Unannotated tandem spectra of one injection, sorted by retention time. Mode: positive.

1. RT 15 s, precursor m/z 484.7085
174.891:26 196.871:7 196.952:9 212.847:100 214.841:20 214.962:10 226.965:8 286.982:11 304.989:12 310.908:9

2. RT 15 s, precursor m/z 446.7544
128.071:4 136.935:7 152.058:8 156.102:21 174.896:10 196.872:4 212.844:100 214.843:33 270.931:6 330.766:5

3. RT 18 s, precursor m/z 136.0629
79.023:4 85.005:4 92.024:11 94.042:10 109.052:4 110.036:10 118.921:51 119.036:100 120.040:6 136.064:40

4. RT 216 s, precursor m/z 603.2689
227.060:19 245.071:38 246.075:4 263.081:65 264.084:7 281.092:5 415.165:100 416.168:22 417.170:4 433.175:5

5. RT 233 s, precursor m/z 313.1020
92.052:14 108.045:46 154.062:8 156.012:37 156.078:100 157.080:7 173.061:8 218.023:11 245.105:19 311.083:18

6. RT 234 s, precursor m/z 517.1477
123.043:6 136.061:5 137.059:9 139.040:6 239.094:6 333.064:21 473.154:30 501.114:9 515.347:5 517.148:100

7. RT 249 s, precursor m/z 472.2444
124.074:6 168.066:15 180.103:100 181.107:10 223.100:5 231.152:6 303.173:10 347.162:26 348.158:12 470.254:5

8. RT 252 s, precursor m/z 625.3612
344.173:3 468.250:8 469.251:3 475.993:3 477.990:5 540.007:12 558.018:4 593.334:5 622.029:100 623.032:24

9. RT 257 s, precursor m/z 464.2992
123.043:6 133.102:6 136.064:8 137.043:6 150.092:7 152.057:7 248.169:9 273.043:15 370.884:6 464.303:100

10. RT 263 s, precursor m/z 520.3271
101.061:7 137.059:5 308.197:5 366.244:5 384.253:7 420.276:9 517.271:6 517.298:6 517.333:6 520.326:100

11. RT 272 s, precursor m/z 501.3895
172.097:11 243.172:15 293.214:36 294.215:10 428.302:14 463.355:13 465.371:29 481.364:11 499.375:100 501.388:37

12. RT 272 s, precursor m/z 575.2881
140.073:36 148.077:83 287.138:100 289.152:57 392.200:35 434.214:56 435.219:36 572.434:41 573.300:42 575.286:34

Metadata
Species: Ceratotherium simum simum
Acquired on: maXis
Preparation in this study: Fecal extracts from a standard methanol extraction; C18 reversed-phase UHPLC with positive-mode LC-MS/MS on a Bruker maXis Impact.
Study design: Untargeted metabolomics of fecal extracts from southern white rhinoceros sampled as numbered animals and wells.
Sample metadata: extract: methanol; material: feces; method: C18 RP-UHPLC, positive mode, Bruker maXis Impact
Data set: SD Zoo - TheWilds - Maxis
